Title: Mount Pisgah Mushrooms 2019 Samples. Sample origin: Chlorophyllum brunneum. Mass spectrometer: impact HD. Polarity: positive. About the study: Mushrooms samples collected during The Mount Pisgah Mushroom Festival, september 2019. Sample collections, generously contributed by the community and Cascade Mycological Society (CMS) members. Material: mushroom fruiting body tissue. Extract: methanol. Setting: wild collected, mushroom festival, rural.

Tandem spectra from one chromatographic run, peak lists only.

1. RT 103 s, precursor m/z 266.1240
m/z 79.0217 , 36; 84.9970 , 999; 85.9995 , 37; 86.0661 , 28; 95.0168 , 21; 103.0288 , 27; 105.0042 , 206; 105.0406 , 31; 106.0111 , 32; 108.9998 , 145; 120.0540 , 176; 123.0155 , 35; 127.0085 , 37; 130.9767 , 59; 134.0441 , 27; 136.0360 , 61; 144.0154 , 25; 144.0775 , 72; 149.0863 , 26; 163.0172 , 22; 172.0555 , 20; 182.0801 , 20; 207.0462 , 107; 211.0427 , 48; 218.0670 , 23; 219.0693 , 20; 223.0780 , 23; 266.1208 , 75.

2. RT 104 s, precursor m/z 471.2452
m/z 88.0809 , 167; 123.9810 , 213; 130.0257 , 103; 141.9930 , 211; 160.0054 , 76; 168.0476 , 143; 171.1267 , 186; 186.0601 , 146; 200.1075 , 371; 204.0709 , 278; 209.0700 , 100; 211.0934 , 133; 217.1367 , 641; 221.1126 , 107; 222.0834 , 235; 225.0933 , 76; 227.0916 , 111; 229.1056 , 290; 239.0913 , 76; 239.1209 , 364; 245.1032 , 89; 247.1103 , 72; 254.0858 , 88; 255.0886 , 691; 256.0957 , 84; 257.1196 , 73; 273.0976 , 790; 274.1023 , 117; 279.1118 , 69; 291.1097 , 999; 292.1111 , 95; 402.1408 , 72; 426.2247 , 197; 453.2319 , 215; 454.2386 , 75; 471.2471 , 360.

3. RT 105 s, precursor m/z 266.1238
m/z 79.0230 , 28; 84.9967 , 999; 85.9982 , 24; 86.0648 , 49; 87.0137 , 25; 91.0240 , 23; 98.9476 , 29; 103.0250 , 34; 105.0054 , 193; 106.0095 , 27; 108.9996 , 174; 110.0429 , 25; 120.0543 , 229; 121.0555 , 26; 124.0176 , 25; 125.9767 , 23; 127.0089 , 22; 129.0515 , 23; 130.0380 , 22; 144.0771 , 87; 145.0449 , 35; 146.0383 , 23; 148.0554 , 21; 149.0701 , 28; 160.9876 , 26; 164.0461 , 29; 205.0700 , 27; 207.0472 , 96; 218.0636 , 41; 266.1275 , 52.

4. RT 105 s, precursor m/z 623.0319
m/z 331.9434 , 71; 351.9478 , 39; 393.9626 , 185; 413.9727 , 151; 415.9634 , 85; 455.9819 , 133; 457.9806 , 39; 475.9896 , 152; 477.9842 , 328; 478.9840 , 40; 540.0034 , 835; 541.0042 , 80; 558.0155 , 276; 623.0303 , 999.

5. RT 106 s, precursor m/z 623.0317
m/z 331.9430 , 104; 351.9509 , 88; 353.9455 , 49; 393.9646 , 160; 413.9708 , 96; 415.9676 , 109; 455.9835 , 130; 457.9788 , 63; 475.9905 , 138; 477.9843 , 271; 478.9817 , 45; 540.0033 , 759; 541.0050 , 79; 558.0161 , 264; 623.0313 , 999.

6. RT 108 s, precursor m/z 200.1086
m/z 68.0142 , 67; 84.0140 , 46; 84.9986 , 56; 91.0257 , 56; 93.0401 , 38; 95.0300 , 999; 96.0323 , 61; 97.0067 , 38; 98.0686 , 25; 102.0245 , 45; 105.0151 , 58; 107.0569 , 31; 109.0718 , 28; 110.0320 , 50; 111.0257 , 57; 112.0116 , 40; 118.0383 , 37; 119.0544 , 38; 121.0110 , 56; 130.0230 , 344; 130.9756 , 39; 131.0253 , 35; 131.0592 , 27; 138.9291 , 26; 138.9842 , 31; 139.0258 , 36; 142.0630 , 28; 154.0426 , 28; 154.1127 , 40; 156.9431 , 27; 160.0652 , 34; 172.9912 , 29; 200.1087 , 258.

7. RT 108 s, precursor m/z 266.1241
m/z 77.0053 , 38; 83.0175 , 21; 84.0121 , 46; 84.9969 , 999; 98.9458 , 23; 103.0221 , 22; 105.0052 , 155; 105.0401 , 22; 108.9998 , 140; 110.0417 , 22; 120.0210 , 25; 120.0535 , 100; 123.0430 , 22; 127.0131 , 43; 131.0245 , 25; 134.0388 , 25; 135.0435 , 21; 136.0361 , 86; 144.0768 , 61; 144.9684 , 31; 145.0799 , 33; 146.0346 , 26; 150.0786 , 20; 161.0538 , 24; 170.0469 , 30; 172.0526 , 46; 183.0976 , 26; 205.0659 , 58; 207.0471 , 100; 208.0490 , 26; 211.0427 , 44; 218.0613 , 32; 222.0875 , 55; 231.1007 , 21; 266.1217 , 60.

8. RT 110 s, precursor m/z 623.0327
m/z 289.9292 , 40; 331.9425 , 73; 351.9514 , 60; 353.9428 , 52; 393.9628 , 142; 413.9679 , 93; 415.9653 , 99; 455.9832 , 136; 457.9799 , 60; 475.9897 , 128; 477.9856 , 261; 540.0038 , 866; 541.0066 , 80; 558.0163 , 244; 623.0313 , 999.

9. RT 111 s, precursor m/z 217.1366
m/z 71.0518 , 37; 84.0125 , 999; 84.9969 , 58; 85.0155 , 20; 88.0804 , 177; 102.0255 , 30; 105.0418 , 46; 107.0573 , 44; 109.0734 , 31; 123.0551 , 22; 130.0237 , 365; 131.0261 , 26; 146.0452 , 59; 153.1153 , 27; 170.0958 , 26; 171.1254 , 67; 172.0538 , 21; 172.1105 , 41; 190.0338 , 27; 200.1078 , 572; 201.1135 , 41.

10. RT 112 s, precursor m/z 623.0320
m/z 125.9646 , 40; 289.9294 , 60; 331.9445 , 88; 351.9488 , 59; 393.9627 , 138; 413.9663 , 98; 415.9653 , 105; 455.9808 , 135; 457.9819 , 47; 475.9901 , 179; 477.9857 , 309; 540.0039 , 777; 541.0074 , 83; 558.0139 , 224; 623.0302 , 999.

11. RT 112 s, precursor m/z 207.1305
m/z 103.0239 , 100; 105.0408 , 999; 106.0450 , 70; 115.0241 , 23; 117.0307 , 24; 118.0370 , 61; 143.0484 , 29; 144.0555 , 21; 146.0380 , 62; 147.0291 , 21; 147.0539 , 22; 190.1018 , 366; 191.1026 , 28.

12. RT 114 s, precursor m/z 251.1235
m/z 84.0126 , 185; 103.0252 , 37; 105.0408 , 999; 106.0444 , 69; 122.0693 , 55; 130.0239 , 31; 234.0953 , 153.

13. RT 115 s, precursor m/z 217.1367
m/z 71.0497 , 33; 84.0130 , 908; 84.9255 , 35; 84.9966 , 103; 85.0179 , 109; 88.0810 , 235; 91.0212 , 45; 95.0518 , 29; 98.9487 , 65; 100.0092 , 60; 102.0262 , 93; 105.0412 , 39; 118.0364 , 54; 119.0569 , 51; 121.0748 , 46; 124.9651 , 32; 128.0224 , 31; 130.0241 , 540; 133.0119 , 42; 135.0531 , 35; 137.0668 , 45; 138.0775 , 61; 139.0498 , 39; 139.0844 , 31; 146.0425 , 99; 153.0665 , 38; 169.0583 , 45; 171.1271 , 39; 172.0560 , 38; 172.1128 , 42; 173.0496 , 42; 175.1039 , 38; 190.0365 , 31; 200.1078 , 999; 201.1107 , 83.

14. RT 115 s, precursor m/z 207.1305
m/z 79.0212 , 32; 103.0244 , 123; 105.0407 , 999; 106.0444 , 73; 118.0376 , 86; 130.0396 , 21; 146.0370 , 63; 189.0434 , 37; 190.1021 , 350; 191.1086 , 22.

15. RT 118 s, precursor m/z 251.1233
m/z 79.0213 , 24; 84.0125 , 184; 103.0249 , 41; 105.0408 , 999; 106.0441 , 79; 122.0698 , 51; 130.0236 , 28; 234.0953 , 146.

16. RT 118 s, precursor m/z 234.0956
m/z 77.0055 , 33; 79.0219 , 57; 93.0400 , 24; 95.0575 , 20; 103.0241 , 120; 105.0158 , 34; 105.0410 , 999; 106.0445 , 53; 107.0548 , 29; 130.0244 , 21; 170.0750 , 20; 234.0950 , 106.

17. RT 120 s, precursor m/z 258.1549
m/z 84.9286 , 70; 84.9965 , 999; 91.0228 , 91; 95.0539 , 49; 97.0345 , 62; 98.9512 , 139; 103.0266 , 49; 104.0781 , 147; 105.0434 , 47; 107.0571 , 67; 118.0405 , 47; 124.0131 , 176; 124.9724 , 334; 129.0491 , 75; 130.9733 , 55; 135.0524 , 60; 138.0312 , 59; 140.0436 , 135; 144.0787 , 51; 151.0496 , 49; 153.0687 , 49; 166.0426 , 83; 179.0839 , 65; 183.0652 , 47; 184.0524 , 329; 189.0577 , 48; 190.0547 , 63; 196.0480 , 86; 197.0312 , 62; 199.0785 , 204; 211.0706 , 53; 228.0631 , 73; 239.0622 , 90; 242.0554 , 171; 244.0581 , 63; 258.1548 , 204.

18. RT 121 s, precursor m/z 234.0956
m/z 79.0218 , 109; 103.0250 , 96; 105.0406 , 999; 106.0436 , 64; 137.0808 , 21; 178.0776 , 50; 204.0572 , 21; 234.0954 , 151.

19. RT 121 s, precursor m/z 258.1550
m/z 70.0316 , 44; 84.0115 , 55; 84.0500 , 49; 84.9967 , 999; 85.9997 , 66; 86.0662 , 102; 104.0777 , 251; 105.0430 , 96; 107.0556 , 74; 119.0575 , 76; 124.0125 , 90; 124.9713 , 385; 134.0448 , 52; 135.0194 , 48; 135.0560 , 49; 140.0431 , 58; 141.0477 , 50; 144.0758 , 123; 157.0526 , 59; 159.0267 , 52; 159.0566 , 49; 170.0400 , 65; 171.0386 , 51; 184.0514 , 150; 197.1036 , 64; 198.0360 , 56; 199.0785 , 126; 211.0697 , 61; 227.0880 , 44; 228.0600 , 123; 229.0907 , 45; 239.0684 , 88; 242.0510 , 268; 243.0966 , 46; 256.0913 , 48; 258.1557 , 126.

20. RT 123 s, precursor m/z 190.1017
m/z 77.0048 , 49; 79.0215 , 57; 84.0493 , 119; 91.0238 , 31; 95.0210 , 37; 103.0244 , 158; 105.0142 , 36; 105.0404 , 999; 106.0446 , 67; 109.0338 , 22; 115.0026 , 24; 117.0461 , 28; 118.0350 , 71; 120.0143 , 32; 130.0380 , 56; 142.0393 , 52; 143.0474 , 33; 144.0202 , 22; 144.0764 , 74; 145.0597 , 30; 146.0348 , 39; 147.0390 , 21; 172.0531 , 49; 190.1012 , 133.

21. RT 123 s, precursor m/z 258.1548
m/z 84.0129 , 50; 84.0474 , 91; 84.9268 , 39; 84.9967 , 999; 86.0665 , 92; 98.0323 , 42; 104.0775 , 270; 105.0409 , 71; 106.0397 , 38; 109.0377 , 46; 112.0094 , 49; 112.9610 , 37; 120.0568 , 37; 121.0375 , 47; 124.0117 , 62; 124.9724 , 242; 130.0398 , 39; 144.0775 , 151; 145.0779 , 43; 159.0929 , 43; 166.0367 , 38; 170.0394 , 82; 184.0516 , 196; 188.0467 , 53; 189.0546 , 46; 198.0319 , 41; 199.0796 , 123; 211.0669 , 41; 212.0733 , 37; 213.0473 , 68; 229.0805 , 37; 239.0676 , 98; 240.0653 , 71; 242.0502 , 221; 243.0556 , 47; 258.1549 , 126.

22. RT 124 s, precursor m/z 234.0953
m/z 77.0056 , 29; 79.0212 , 46; 84.9963 , 22; 103.0242 , 101; 105.0408 , 999; 106.0452 , 64; 130.0248 , 30; 178.0775 , 27; 179.0784 , 21; 234.0952 , 130.

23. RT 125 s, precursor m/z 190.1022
m/z 77.0072 , 70; 79.0220 , 91; 82.0322 , 20; 84.0126 , 25; 95.0206 , 54; 103.0245 , 191; 105.0407 , 999; 115.0282 , 25; 118.0367 , 51; 130.0380 , 41; 143.0497 , 32; 144.0200 , 44; 144.0515 , 24; 144.0756 , 43; 145.0200 , 21; 146.0361 , 32; 146.0697 , 23; 190.1017 , 171.

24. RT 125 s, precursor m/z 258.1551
m/z 69.0346 , 28; 84.9967 , 999; 86.0015 , 65; 86.0644 , 44; 93.0387 , 54; 104.0769 , 189; 105.0399 , 56; 120.0177 , 32; 123.9758 , 32; 124.9717 , 169; 128.0446 , 30; 131.0172 , 27; 131.0597 , 28; 135.0565 , 31; 140.0410 , 31; 144.0771 , 62; 153.0414 , 27; 161.1120 , 32; 165.0684 , 31; 170.0362 , 71; 171.0417 , 58; 179.0673 , 34; 184.0520 , 134; 185.0555 , 36; 198.0900 , 34; 199.0769 , 176; 200.1065 , 28; 201.0844 , 31; 211.0662 , 57; 211.1238 , 29; 213.0475 , 30; 239.0637 , 100; 240.0715 , 42; 242.0550 , 194; 243.0557 , 48; 258.1538 , 143.

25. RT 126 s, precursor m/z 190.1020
m/z 77.0060 , 44; 79.0213 , 146; 84.0488 , 23; 84.9287 , 26; 91.0226 , 23; 95.0187 , 38; 95.0539 , 23; 103.0256 , 161; 105.0169 , 40; 105.0405 , 999; 106.0427 , 80; 118.0390 , 21; 130.0386 , 36; 143.0484 , 38; 144.0757 , 43; 170.0362 , 25; 172.0510 , 23; 190.1014 , 169.

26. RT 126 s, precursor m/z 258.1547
m/z 79.0225 , 26; 84.0115 , 20; 84.9968 , 999; 86.0652 , 67; 97.0341 , 24; 104.0766 , 118; 107.0585 , 27; 115.0495 , 22; 123.0547 , 25; 124.0116 , 25; 124.9731 , 142; 130.0385 , 35; 131.0589 , 26; 137.0302 , 24; 138.0285 , 44; 141.0443 , 21; 144.0786 , 85; 145.0774 , 36; 147.0562 , 31; 149.0719 , 20; 156.0578 , 27; 166.0418 , 26; 167.0398 , 24; 170.0361 , 32; 171.0405 , 43; 183.0698 , 37; 184.0531 , 109; 187.0573 , 26; 189.0176 , 31; 199.0750 , 132; 233.0551 , 25; 239.0671 , 53; 240.0582 , 24; 242.0527 , 79; 243.0568 , 33; 258.1549 , 85.

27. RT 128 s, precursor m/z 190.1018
m/z 77.0049 , 24; 79.0208 , 134; 84.0486 , 38; 103.0243 , 191; 105.0178 , 39; 105.0408 , 999; 106.0430 , 53; 118.0369 , 38; 130.0412 , 28; 144.0533 , 31; 148.0510 , 22; 190.1015 , 137.

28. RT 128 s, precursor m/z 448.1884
m/z 105.0406 , 34; 122.0695 , 22; 125.0693 , 54; 132.0187 , 42; 133.0113 , 30; 146.0418 , 31; 154.1094 , 25; 161.0696 , 29; 178.0627 , 36; 183.0774 , 22; 185.0740 , 25; 186.0833 , 20; 190.1011 , 95; 202.0769 , 32; 207.1324 , 28; 216.0916 , 22; 220.0844 , 23; 230.0764 , 45; 241.1261 , 21; 244.0528 , 21; 251.1231 , 52; 259.1037 , 999; 260.1069 , 160; 273.1141 , 29; 284.0985 , 200; 285.0963 , 31; 301.1285 , 170; 302.1114 , 278; 303.1156 , 54; 304.1188 , 35; 307.0811 , 37; 319.1375 , 30; 362.1683 , 24; 406.1651 , 207; 407.1668 , 26; 448.1859 , 339.

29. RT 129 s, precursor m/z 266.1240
m/z 79.0205 , 23; 84.9963 , 999; 86.0012 , 25; 95.0294 , 31; 98.9472 , 20; 105.0044 , 338; 105.0427 , 28; 110.0407 , 21; 120.0539 , 60; 122.0450 , 39; 123.0172 , 110; 136.0405 , 21; 144.0765 , 69; 145.0784 , 26; 160.0569 , 21; 175.0963 , 22; 193.1498 , 54; 203.0871 , 26; 204.0592 , 29; 207.0460 , 177; 266.1235 , 122.

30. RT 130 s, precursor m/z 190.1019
m/z 77.0059 , 62; 79.0193 , 86; 84.0490 , 39; 91.0234 , 26; 95.0186 , 22; 100.0461 , 20; 103.0245 , 157; 105.0172 , 40; 105.0405 , 999; 106.0436 , 68; 107.0566 , 28; 109.0722 , 29; 118.0388 , 47; 128.0254 , 24; 130.0407 , 21; 142.0408 , 24; 143.0512 , 26; 144.0176 , 45; 144.0752 , 21; 158.0352 , 22; 175.0153 , 27; 190.1022 , 145.

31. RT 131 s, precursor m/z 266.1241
m/z 79.0218 , 24; 84.0502 , 21; 84.9968 , 999; 86.0003 , 24; 98.9473 , 22; 105.0043 , 290; 105.0397 , 23; 108.0181 , 21; 120.0537 , 42; 122.0431 , 23; 123.0176 , 54; 129.0504 , 24; 136.0373 , 31; 144.0767 , 103; 179.0063 , 20; 193.1472 , 29; 207.0456 , 148; 266.1255 , 71.

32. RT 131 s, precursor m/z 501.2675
m/z 84.0123 , 43; 105.0406 , 350; 106.0448 , 48; 122.0692 , 445; 123.0727 , 54; 130.0234 , 59; 205.1145 , 199; 206.1162 , 34; 234.0953 , 592; 235.0978 , 104; 251.1229 , 999; 252.1264 , 167; 273.1077 , 41; 307.0817 , 22.

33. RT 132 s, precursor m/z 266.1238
m/z 77.0069 , 31; 84.9965 , 999; 86.0002 , 37; 105.0043 , 242; 120.0544 , 28; 121.0380 , 29; 122.0443 , 23; 123.0172 , 70; 129.0529 , 26; 136.0362 , 28; 144.0773 , 104; 193.1508 , 29; 207.0461 , 81; 266.1237 , 68.

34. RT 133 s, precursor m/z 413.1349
m/z 86.0289 , 30; 95.0291 , 32; 105.0414 , 38; 108.0163 , 26; 120.0378 , 48; 136.0359 , 999; 137.0383 , 99; 140.0445 , 55; 162.0181 , 739; 163.0203 , 68; 175.0639 , 57; 178.0658 , 50; 185.0763 , 22; 190.1034 , 23; 197.0714 , 58; 208.0402 , 69; 234.0967 , 84; 281.0851 , 338; 282.0893 , 43; 309.1692 , 35; 329.1383 , 67; 397.1809 , 41; 411.1631 , 20.

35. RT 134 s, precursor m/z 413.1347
m/z 120.0391 , 51; 136.0361 , 999; 137.0387 , 98; 140.0430 , 36; 162.0184 , 723; 163.0201 , 65; 175.0659 , 33; 185.0735 , 21; 197.0732 , 23; 208.0399 , 40; 234.0960 , 43; 281.0862 , 301; 282.0871 , 51; 309.1667 , 30; 397.1766 , 31.

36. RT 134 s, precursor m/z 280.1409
m/z 81.0367 , 107; 84.0120 , 72; 84.9970 , 999; 91.0238 , 273; 95.0305 , 108; 103.0257 , 216; 105.0413 , 149; 119.0098 , 141; 120.0533 , 725; 129.0432 , 135; 135.0651 , 82; 136.0371 , 583; 137.0217 , 79; 144.0766 , 296; 145.0382 , 73; 145.0766 , 108; 153.1109 , 79; 161.0508 , 84; 162.0210 , 294; 163.9939 , 77; 172.0550 , 207; 175.0916 , 84; 179.0619 , 76; 190.0658 , 70; 191.0572 , 103; 200.0511 , 148; 218.0618 , 84; 219.0465 , 78; 221.0004 , 97; 221.0635 , 92; 221.1477 , 211; 223.0767 , 103; 253.0891 , 77; 254.0803 , 77; 278.1361 , 115; 280.1389 , 295.

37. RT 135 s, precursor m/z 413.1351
m/z 84.0127 , 27; 86.0279 , 34; 95.0287 , 35; 105.0398 , 27; 120.0370 , 25; 130.0246 , 53; 136.0363 , 999; 137.0386 , 75; 140.0443 , 45; 162.0181 , 639; 163.0196 , 60; 175.0644 , 56; 178.0645 , 74; 185.0768 , 35; 186.0817 , 22; 197.0721 , 44; 208.0414 , 57; 234.0964 , 48; 264.0590 , 23; 281.0855 , 258; 282.0859 , 57; 309.1688 , 31; 397.1787 , 65.

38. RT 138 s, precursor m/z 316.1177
m/z 86.0285 , 161; 102.0610 , 76; 108.0157 , 273; 111.0265 , 56; 136.0143 , 158; 137.0822 , 474; 159.0896 , 113; 178.0646 , 999; 179.0714 , 53; 183.0352 , 245; 185.0500 , 151; 185.0753 , 77; 188.0603 , 89; 189.0436 , 90; 189.0680 , 138; 190.0515 , 76; 202.0790 , 325; 203.0630 , 345; 212.0615 , 59; 213.0719 , 459; 214.0561 , 306; 215.0618 , 160; 227.0274 , 115; 229.0679 , 173; 230.0749 , 670; 231.0620 , 298; 253.0812 , 67; 254.0685 , 184; 259.0471 , 82; 267.0851 , 118; 268.0703 , 113; 272.0790 , 88; 281.0796 , 505; 282.0814 , 58; 298.1057 , 83; 314.1711 , 137.

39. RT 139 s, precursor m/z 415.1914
m/z 84.0135 , 215; 86.0283 , 324; 108.0168 , 66; 110.0317 , 161; 130.0248 , 41; 136.0352 , 57; 140.0444 , 44; 151.0606 , 55; 175.0645 , 999; 176.0504 , 76; 176.0682 , 85; 177.0802 , 73; 178.0645 , 365; 179.0637 , 95; 184.0457 , 33; 184.0664 , 32; 185.0778 , 54; 194.0598 , 36; 195.0915 , 36; 197.0722 , 581; 198.0739 , 67; 203.0622 , 59; 204.0429 , 50; 208.0412 , 56; 227.1079 , 45; 230.0792 , 43; 234.0973 , 88; 288.1205 , 237; 289.1108 , 46; 306.1325 , 40; 310.1746 , 37; 329.1364 , 61; 397.1781 , 810; 398.1809 , 227; 399.1833 , 43; 415.1854 , 49.

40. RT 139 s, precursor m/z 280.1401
m/z 84.0121 , 64; 84.9964 , 999; 91.0237 , 171; 95.0293 , 92; 103.0244 , 118; 109.0341 , 70; 110.0427 , 51; 119.0209 , 54; 120.0535 , 675; 121.0390 , 55; 123.0198 , 45; 127.0057 , 63; 132.0374 , 50; 132.0542 , 55; 133.0765 , 98; 144.0575 , 87; 144.0776 , 172; 147.0220 , 61; 149.0025 , 49; 149.0505 , 51; 149.0800 , 61; 166.0622 , 59; 172.0546 , 106; 175.0189 , 59; 176.0448 , 76; 178.0687 , 62; 191.0647 , 57; 192.0563 , 79; 197.1070 , 59; 200.0519 , 96; 203.0609 , 47; 204.0561 , 59; 221.0034 , 63; 221.0609 , 115; 221.1471 , 178; 280.1392 , 256.
